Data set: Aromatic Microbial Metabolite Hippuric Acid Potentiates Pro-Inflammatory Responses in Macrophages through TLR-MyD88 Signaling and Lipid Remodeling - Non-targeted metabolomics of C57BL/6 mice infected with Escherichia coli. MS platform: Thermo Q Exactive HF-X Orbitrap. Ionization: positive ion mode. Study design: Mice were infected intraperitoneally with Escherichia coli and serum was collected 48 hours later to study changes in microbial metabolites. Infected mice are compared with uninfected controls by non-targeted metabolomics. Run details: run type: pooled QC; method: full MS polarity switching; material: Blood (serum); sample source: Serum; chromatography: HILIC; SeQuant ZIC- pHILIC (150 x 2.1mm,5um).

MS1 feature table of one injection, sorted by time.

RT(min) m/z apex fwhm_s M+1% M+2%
21.63 88.076 5.1e6 15 - -
21.69 168.124 4.5e6 16 - -
21.77 114.092 4.8e6 16 - -
21.81 104.071 6.4e6 29 - -
21.85 194.085 2.2e6 15 - -
21.85 172.134 2.1e6 13 - -
21.86 151.097 6.5e6 9 - -
21.86 171.113 3.8e6 23 - -
21.88 104.071 6.4e6 5 - -
21.98 114.092 4.6e6 6 - -
21.98 141.114 3.4e6 22 - -
22.02 151.097 6.4e6 16 - -
22.06 114.092 4.9e6 8 - -
22.15 171.113 4.2e6 10 - -
22.15 141.114 3.8e6 10 - -
22.17 194.085 2.7e6 21 - -
22.19 114.092 4.8e6 10 - -
22.19 168.124 4.5e6 38 - -
22.29 83.061 1.3e6 373 - -
22.33 135.102 5.1e6 39 - -
22.35 194.085 2.6e6 16 - -
22.37 171.113 4.3e6 7 - -
22.39 141.114 4.0e6 22 - -
22.50 171.113 4.5e6 9 - -
22.54 88.076 4.4e6 14 - -
22.60 135.102 5.0e6 7 - -
22.62 171.113 4.8e6 7 - -
22.62 114.092 4.8e6 7 - -
22.62 168.124 4.6e6 6 - -
22.62 141.114 4.1e6 6 - -
22.62 194.085 3.0e6 9 - -
22.62 279.160 2.8e6 150 - -
22.77 168.124 4.5e6 23 - -
22.77 172.134 2.0e6 66 - -
22.79 171.113 5.0e6 15 - -
22.79 141.114 4.2e6 14 - -
22.81 194.085 3.2e6 14 - -
22.90 61.040 1.7e6 197 - -
22.96 141.114 4.1e6 9 - -
22.98 114.092 4.9e6 21 - -
22.98 130.159 4.1e6 86 - -
23.00 104.107 2.6e6 59 - -
23.10 171.113 5.1e6 14 - -
23.10 217.108 2.6e6 161 - -
23.12 135.102 5.1e6 9 - -
23.12 194.085 3.4e6 16 - -
23.15 168.124 4.8e6 22 - -
23.15 135.102 4.6e6 5 - -
23.15 141.114 4.3e6 9 - -
23.15 172.134 1.9e6 17 - -
23.21 141.114 4.4e6 6 - -
23.21 61.040 1.9e6 10 - -
23.23 190.108 1.8e6 91 - -
23.25 171.113 5.5e6 9 - -
23.25 152.129 1.8e6 58 - -
23.29 130.159 4.5e6 17 - -
23.31 141.114 4.4e6 7 - -
23.31 194.085 3.6e6 16 - -
23.31 279.160 2.7e6 50 - -
23.37 217.108 2.3e6 5 - -
23.37 61.040 1.8e6 5 - -
23.44 171.113 5.6e6 12 - -
23.44 135.102 5.2e6 24 - -
23.44 114.092 5.1e6 15 - -
23.46 194.085 3.8e6 6 - -
23.46 172.134 2.2e6 123 - -
23.50 61.040 1.9e6 17 - -
23.60 141.114 4.5e6 22 - -
23.69 130.160 5.0e6 28 - -
23.69 190.108 2.1e6 28 - -
23.71 168.124 4.8e6 23 - -
23.71 104.107 2.4e6 28 - -
23.71 61.040 1.9e6 10 - -
23.81 168.124 4.9e6 6 - -
23.81 194.085 4.2e6 20 - -
23.83 135.102 5.0e6 12 - -
23.85 130.159 5.3e6 6 - -
23.85 104.107 2.3e6 8 - -
23.87 171.113 6.1e6 15 - -
23.87 195.123 5.5e6 203 - -
24.02 171.113 6.3e6 8 - -
24.02 194.085 4.7e6 16 - -
24.02 61.040 2.2e6 26 - -
24.04 135.102 5.0e6 6 - -
24.06 114.092 5.0e6 12 - -
24.08 279.160 2.9e6 23 - -
24.12 168.124 5.0e6 16 - -
24.12 104.107 2.7e6 24 - -
24.15 171.113 6.4e6 5 - -
24.15 135.102 5.1e6 26 - -
24.15 279.160 2.7e6 12 - -
24.17 152.129 1.8e6 21 - -
24.27 130.160 5.2e6 9 - -
24.29 171.113 6.3e6 7 - -
24.29 141.114 4.6e6 15 - -
24.37 104.107 2.7e6 13 - -
24.42 195.123 5.6e6 59 - -
24.42 114.092 4.8e6 8 - -
24.42 118.087 2.9e6 44 - -
24.44 171.113 6.5e6 12 - -
24.44 61.040 2.0e6 6 - -
24.46 130.159 6.1e6 6 - -
24.46 168.124 5.2e6 24 - -
24.48 114.092 5.1e6 6 - -
24.54 149.118 1.3e6 272 - -
24.56 152.129 1.9e6 26 - -
24.58 135.102 5.0e6 17 - -
24.58 194.085 5.0e6 37 - -
24.60 171.113 6.5e6 5 - -
24.61 141.114 4.7e6 6 - -
24.67 114.092 5.1e6 13 - -
24.67 104.107 2.9e6 16 - -
24.69 118.087 3.0e6 16 - -
24.71 141.114 4.8e6 6 - -
24.81 194.085 5.0e6 8 - -
24.84 168.124 4.9e6 5 - -
24.86 135.102 4.8e6 8 - -
24.86 61.040 2.2e6 17 - -
24.94 152.129 1.7e6 12 - -
24.96 171.113 6.5e6 6 - -
24.96 141.114 4.8e6 15 - -
25.04 135.102 4.3e6 9 - -
25.13 168.124 5.2e6 21 - -
25.15 104.107 3.1e6 17 - -
25.17 141.114 4.9e6 5 - -
25.17 118.087 3.2e6 21 - -
25.17 152.129 1.8e6 15 - -
25.19 279.160 2.8e6 82 - -
25.29 194.085 5.3e6 13 - -
25.29 141.114 4.8e6 14 - -
25.30 118.087 3.1e6 14 - -
25.32 114.092 4.8e6 9 - -
25.38 190.108 3.2e6 14 - -
25.40 168.124 4.9e6 5 - -
25.42 217.108 3.1e6 137 - -
25.46 152.129 1.9e6 25 - -
25.48 118.087 3.4e6 3 - -
25.50 130.159 6.3e6 6 - -
25.50 141.114 5.0e6 14 - -
25.50 104.072 2.6e5 7 - -
25.52 190.108 3.1e6 6 - -
25.52 172.134 1.9e6 14 - -
25.53 114.092 5.1e6 29 - -
25.55 168.124 5.1e6 11 - -
25.55 118.087 3.1e6 11 - -
25.55 83.061 1.1e6 10 5 -
25.57 194.085 6.0e6 28 - -
25.61 190.108 3.2e6 11 - -
25.67 172.134 2.0e6 11 - -
25.71 130.159 6.0e6 6 - -
25.71 61.040 2.2e6 17 - -
25.73 118.087 3.3e6 16 - -
25.73 59.061 1.1e6 20 - -
25.75 168.124 5.1e6 6 - -
25.76 279.160 2.6e6 8 - -
25.76 152.129 2.1e6 16 - -
